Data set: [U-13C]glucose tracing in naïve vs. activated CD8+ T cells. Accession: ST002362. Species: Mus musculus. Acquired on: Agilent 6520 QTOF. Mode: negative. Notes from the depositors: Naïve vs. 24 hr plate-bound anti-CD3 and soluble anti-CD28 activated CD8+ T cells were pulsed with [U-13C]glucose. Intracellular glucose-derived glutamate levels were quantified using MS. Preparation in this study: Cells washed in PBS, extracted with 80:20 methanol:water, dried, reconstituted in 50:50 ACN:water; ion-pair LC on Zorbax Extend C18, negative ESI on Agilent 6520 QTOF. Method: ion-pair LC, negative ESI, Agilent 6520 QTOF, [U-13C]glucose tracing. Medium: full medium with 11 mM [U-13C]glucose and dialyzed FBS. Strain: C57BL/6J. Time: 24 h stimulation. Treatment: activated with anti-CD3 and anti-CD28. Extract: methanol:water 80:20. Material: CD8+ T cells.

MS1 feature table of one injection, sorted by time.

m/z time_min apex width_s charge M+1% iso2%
216.919 7.95 1.7e3 16 - - -
322.044 7.96 1.4e3 15 - - -
237.091 7.96 1.3e3 19 - - -
213.084 7.96 2.9e3 3 1 13 -
328.062 7.98 1.6e3 11 - - -
196.036 7.98 1.7e3 8 - - -
280.034 7.99 1.4e3 4 - - -
335.128 8.00 1.4e3 7 - - -
216.917 8.00 1.5e3 2 - - -
194.029 8.01 1.2e3 7 - - -
195.032 8.01 2.1e3 8 - - -
289.115 8.02 4.7e3 2 1 24 -
387.087 8.02 1.7e3 2 1 31 50
193.026 8.02 4.2e3 8 - - -
291.121 8.02 2.7e3 2 - - -
191.019 8.02 1.8e3 9 - - -
292.125 8.02 1.6e3 2 - - -
187.011 8.02 2.4e3 11 - - -
131.082 8.03 2.3e3 2 - - -
184.001 8.04 2.3e3 10 - - -
363.016 8.04 1.2e3 8 - - -
264.040 8.05 1.2e3 9 - - -
164.953 8.05 2.9e3 14 - - -
333.028 8.07 1.2e3 2 - - -
116.928 8.08 1.8e3 18 - - -
174.828 8.08 1.7e3 5 - - -
170.832 8.09 4.2e3 5 - - -
172.830 8.09 3.1e3 6 - - -
226.980 8.09 1.9e3 13 - - -
154.929 8.09 1.5e3 7 - - -
480.186 8.09 1.4e3 2 - - -
168.835 8.10 2.6e3 6 - - -
327.066 8.13 4.8e3 16 - - -
195.032 8.17 3.7e3 7 - - -
713.121 8.17 4.3e3 4 - - -
709.112 8.18 3.4e3 4 1 41 -
712.120 8.18 2.7e3 4 - - -
196.036 8.18 2.4e3 7 - - -
191.019 8.19 3.1e3 7 - - -
715.126 8.19 2.2e3 4 - - -
194.030 8.19 1.7e3 7 - - -
716.130 8.19 1.6e3 3 1 56 36
711.116 8.19 4.6e3 4 - - -
714.125 8.19 2.7e3 4 - - -
197.038 8.19 1.3e3 7 - - -
638.147 8.20 4.3e3 5 - - -
639.147 8.20 3.5e3 5 - - -
634.135 8.20 2.8e3 5 - - -
640.159 8.20 3.4e3 5 1 43 -
482.102 8.20 1.3e3 3 - - -
642.171 8.21 1.4e3 3 - - -
657.115 8.21 1.2e3 6 - - -
643.180 8.22 2.7e3 3 - - -
644.185 8.22 2.2e3 3 - - -
426.083 8.22 1.8e3 3 - - -
404.056 8.24 3.2e3 3 - - -
342.090 8.24 2.7e3 4 - - -
456.025 8.25 1.5e3 3 - - -
339.076 8.27 1.5e3 6 - - -
259.022 8.27 4.5e3 5 1 8 -
228.063 8.27 2.5e3 15 - - -
348.107 8.28 3.2e3 2 - - -
349.108 8.28 2.0e3 3 - - -
248.963 8.29 1.8e3 7 - - -
102.955 8.29 1.2e3 9 - - -
216.920 8.30 1.2e3 7 - - -
98.958 8.31 1.2e3 13 - - -
164.953 8.32 2.4e3 10 - - -
226.979 8.35 1.6e3 13 - - -
187.995 8.36 1.9e3 13 - - -
116.928 8.36 1.7e3 14 - - -
533.104 8.37 2.0e3 5 - - -
472.051 8.37 1.6e3 4 1 48 -
538.121 8.38 2.7e3 5 1 45 49
358.084 8.38 2.2e3 5 - - -
449.065 8.38 1.4e3 4 - - -
454.081 8.39 1.5e3 3 - - -
572.071 8.40 1.9e3 3 1 53 -
191.019 8.40 1.9e3 4 - - -
672.135 8.41 4.5e3 3 1 63 -
770.109 8.41 3.9e3 3 1 65 40
548.078 8.41 2.4e3 3 - - -
792.090 8.41 2.0e3 3 1 62 45
740.120 8.41 1.4e3 3 1 63 34
540.055 8.41 1.5e3 3 - - -
248.961 8.42 2.9e3 2 - - -
198.891 8.43 1.5e3 1 - - -
154.899 8.43 1.2e3 1 - - -
104.929 8.43 2.5e3 2 - - -
606.007 8.43 1.8e3 2 1 58 73
342.854 8.43 3.3e3 2 1 13 52
194.925 8.43 2.4e3 2 - - -
260.916 8.43 1.3e3 1 - - -
729.055 8.43 1.2e3 2 - - -
338.859 8.44 3.7e3 2 - - -
726.052 8.44 1.3e3 3 1 62 108
182.898 8.44 1.2e3 3 - - -
336.860 8.45 1.8e3 2 - - -
260.914 8.45 1.4e3 2 - - -
136.907 8.45 2.5e3 2 - - -
454.838 8.45 2.3e3 2 1 30 65
452.838 8.45 1.8e3 2 - - -
258.916 8.45 1.6e3 2 - - -
180.899 8.45 2.6e3 3 - - -
138.902 8.45 1.3e3 1 - - -
422.885 8.46 2.3e3 3 - - -
248.885 8.46 1.6e3 4 - - -
310.888 8.46 1.5e3 2 - - -
294.879 8.46 2.9e3 3 1 25 84
536.869 8.46 1.2e3 3 1 40 39
424.873 8.46 1.2e3 3 - - -
294.881 8.47 2.6e3 2 1 27 92
418.889 8.47 4.0e3 3 1 40 98
238.859 8.47 1.2e3 7 - - -
532.871 8.48 1.9e3 3 1 42 88
341.947 8.49 2.4e3 10 - - -
342.945 8.50 2.4e3 12 - - -
694.104 8.50 2.0e3 10 - - -
615.903 8.50 1.2e3 7 - - -
502.919 8.50 4.3e3 9 - - -
279.921 8.50 1.4e3 2 - - -
506.887 8.50 1.3e3 3 1 50 -
618.062 8.50 2.0e3 6 - - -
115.990 8.50 1.8e3 12 - - -
956.976 8.50 1.8e3 15 - - -
323.943 8.50 1.3e3 14 - - -
619.065 8.50 1.3e3 4 - - -
263.930 8.51 2.5e3 9 - - -
392.910 8.51 2.1e3 3 - - -
324.940 8.51 1.6e3 11 - - -
378.910 8.51 1.3e3 5 - - -
280.918 8.51 1.2e3 14 - - -
506.892 8.51 1.2e3 1 1 54 -
322.941 8.52 3.4e3 13 - - -
408.933 8.52 1.9e3 11 - - -
503.920 8.52 1.7e3 9 - - -
616.899 8.52 1.5e3 9 - - -
614.900 8.52 1.4e3 8 - - -
501.921 8.52 3.6e3 9 - - -
376.909 8.52 1.8e3 11 - - -
695.107 8.52 1.6e3 9 - - -
278.921 8.52 3.2e3 14 - - -
454.927 8.52 2.0e3 11 - - -
504.915 8.52 1.4e3 6 - - -
275.959 8.53 3.5e3 10 - - -
456.927 8.53 1.2e3 9 1 36 -
289.946 8.53 1.2e3 2 - - -
276.955 8.53 2.0e3 11 - - -
150.946 8.53 2.0e3 16 - - -
568.908 8.53 1.2e3 7 - - -
264.927 8.54 4.4e3 10 1 25 -
210.949 8.54 3.3e3 17 - - -
506.888 8.54 1.2e3 4 - - -
957.970 8.55 2.7e3 16 1 25 -
390.929 8.55 2.6e3 11 - - -
391.930 8.55 1.2e3 4 - - -
148.949 8.56 4.0e3 16 - - -
164.939 8.56 2.6e3 19 - - -
618.068 8.56 1.3e3 1 - - -
116.986 8.58 1.7e3 15 - - -
294.951 8.58 1.5e3 16 - - -
392.906 8.59 2.0e3 10 - - -
618.099 8.61 1.6e3 2 - - -
343.042 8.63 1.3e3 10 - - -
172.830 8.65 1.2e3 7 - - -
306.910 8.66 1.8e3 7 - - -
341.948 8.66 1.2e3 4 - - -
208.961 8.67 1.9e3 16 - - -
687.089 8.69 1.7e3 9 1 62 -
126.881 8.69 2.1e3 17 - - -
305.911 8.69 1.6e3 7 - - -
308.898 8.69 1.2e3 6 - - -
162.838 8.69 4.2e3 21 - - -
172.865 8.70 1.9e3 17 - - -
306.908 8.70 1.7e3 5 - - -
128.878 8.70 1.3e3 12 - - -
309.054 8.71 1.5e3 5 - - -
641.092 8.72 1.6e3 21 - - -
240.855 8.73 2.1e3 20 - - -
170.869 8.74 2.9e3 18 - - -
180.899 8.75 2.3e3 18 - - -
672.027 8.75 1.4e3 3 - - -
248.885 8.76 2.0e3 8 - - -
238.858 8.76 2.8e3 21 - - -
136.908 8.76 1.9e3 18 - - -
164.946 8.76 1.4e3 3 - - -
69.069 8.76 1.3e3 2 - - -
620.120 8.78 4.9e3 20 - - -
618.114 8.78 3.6e3 20 - - -
258.915 8.78 1.5e3 8 - - -
673.035 8.78 1.4e3 14 - - -
621.124 8.79 4.9e3 20 1 41 -
617.111 8.79 4.0e3 20 - - -
336.859 8.79 2.0e3 14 - - -
672.028 8.79 1.3e3 13 - - -
196.890 8.81 2.5e3 6 - - -
612.095 8.82 1.2e3 18 - - -
309.055 8.82 1.7e3 14 - - -
248.881 8.83 1.2e3 3 - - -
982.991 8.84 1.5e3 38 1 23 -
102.949 8.84 2.9e3 17 - - -
614.101 8.84 1.9e3 19 - - -
240.909 8.84 2.8e3 17 - - -
196.891 8.85 2.4e3 10 - - -
170.832 8.86 1.9e3 8 - - -
258.915 8.87 1.4e3 8 - - -
172.830 8.88 1.7e3 8 - - -
628.998 8.89 1.3e3 10 - - -
168.835 8.91 1.3e3 8 - - -
630.991 8.91 1.4e3 10 - - -
571.067 8.91 2.6e3 10 - - -
228.063 8.91 1.2e3 57 - - -
575.080 8.92 2.3e3 11 - - -
630.003 8.92 1.7e3 10 - - -
69.069 8.93 1.6e3 5 - - -
962.410 8.93 2.1e3 4 - - -
598.065 8.94 1.8e3 9 - - -
226.975 8.94 1.2e3 4 - - -
189.931 8.96 2.0e3 3 - - -
145.941 8.97 1.5e3 4 - - -
660.037 9.00 2.6e3 14 - - -
166.924 9.00 1.5e3 10 - - -
248.894 9.00 1.4e3 9 - - -
126.880 9.00 1.4e3 8 - - -
226.921 9.01 2.4e3 3 - - -
661.039 9.01 1.4e3 12 - - -
130.966 9.01 2.3e3 9 - - -
310.871 9.01 2.1e3 3 - - -
502.858 9.01 1.3e3 6 - - -
242.942 9.02 3.2e3 18 - - -
434.871 9.02 3.0e3 6 1 16 -
294.886 9.02 1.7e3 8 - - -
440.828 9.02 1.2e3 1 - - -
320.886 9.02 3.9e3 11 - - -
372.901 9.02 2.3e3 6 - - -
564.827 9.02 1.2e3 5 - - -
208.917 9.02 1.2e3 10 - - -
450.843 9.03 1.8e3 5 - - -
164.929 9.03 3.9e3 12 - - -
310.875 9.03 2.2e3 3 - - -
180.905 9.03 1.9e3 11 - - -
662.043 9.04 1.2e3 15 - - -
310.870 9.07 1.9e3 4 - - -
69.069 9.07 1.2e3 1 - - -
114.989 9.07 1.2e3 5 - - -
1131.483 9.11 1.9e3 3 - - -
154.974 9.11 1.2e3 22 - - -
226.975 9.25 1.4e3 13 - - -
554.981 9.26 1.7e3 29 - - -
529.947 9.30 1.7e3 40 - - -
620.116 9.33 1.4e3 4 - - -
114.990 9.33 1.5e3 33 - - -
563.916 9.41 1.4e3 5 - - -
226.978 9.41 1.3e3 5 - - -
240.909 9.44 1.7e3 36 - - -
164.941 9.44 1.4e3 4 - - -
626.263 9.44 1.2e3 4 1 34 -
554.979 9.47 1.8e3 21 1 56 -
304.915 9.48 1.2e3 19 - - -
345.007 9.54 1.2e3 11 - - -
630.952 9.55 1.2e3 29 - - -
164.835 9.56 1.2e3 68 - - -
164.941 9.56 1.5e3 3 - - -
226.977 9.56 1.4e3 43 - - -
240.855 9.57 1.2e3 15 - - -
240.909 9.67 1.8e3 58 - - -
238.859 9.67 1.7e3 28 - - -
160.841 9.67 3.8e3 72 - - -
547.956 9.69 1.7e3 125 - - -
529.950 9.70 1.7e3 25 - - -
116.928 9.72 1.3e3 91 - - -
102.952 9.75 1.7e3 49 - - -
164.938 9.75 1.3e3 2 - - -
529.950 9.78 1.6e3 4 - - -
164.938 9.82 1.3e3 3 - - -
511.004 9.83 1.2e3 20 - - -
242.942 9.84 1.5e3 36 - - -
554.978 9.93 1.7e3 37 - - -
531.955 9.93 1.2e3 10 - - -
164.943 9.95 1.5e3 2 - - -
564.921 9.96 1.9e3 32 - - -
630.953 10.02 1.2e3 4 - - -
238.857 10.05 1.5e3 3 - - -
164.939 10.07 1.3e3 3 - - -
511.003 10.08 1.3e3 14 - - -
69.068 10.08 1.5e3 3 - - -
426.021 10.12 1.3e3 35 - - -
240.855 10.13 1.3e3 23 - - -
238.859 10.16 1.4e3 10 - - -
226.978 10.17 1.2e3 5 - - -
164.938 10.25 1.3e3 3 - - -
510.998 10.26 1.4e3 3 - - -
967.004 10.29 1.5e3 127 - - -
554.977 10.29 1.6e3 23 - - -
529.952 10.32 2.1e3 41 - - -
238.859 10.32 1.2e3 7 - - -
226.978 10.34 1.2e3 19 - - -
511.004 10.37 1.2e3 6 - - -
238.861 10.39 1.3e3 7 - - -
511.003 10.46 1.2e3 17 - - -
242.942 10.48 1.5e3 18 - - -
164.936 10.49 1.3e3 4 - - -
530.958 10.49 1.4e3 10 - - -
178.976 10.52 1.6e3 4 - - -
154.974 10.53 1.6e3 10 - - -
230.956 10.54 1.8e3 9 - - -
226.976 10.57 1.2e3 3 - - -
164.944 10.58 1.2e3 2 - - -
240.908 10.62 1.6e3 4 - - -
69.069 10.65 1.4e3 4 - - -
164.937 10.69 1.4e3 3 - - -
238.860 10.69 1.7e3 8 - - -
304.916 10.70 1.2e3 3 - - -
164.942 10.71 1.6e3 2 - - -
164.937 10.77 1.8e3 2 - - -
164.938 10.83 1.6e3 2 - - -
240.909 10.88 1.9e3 21 - - -
547.950 10.91 1.3e3 1 - - -
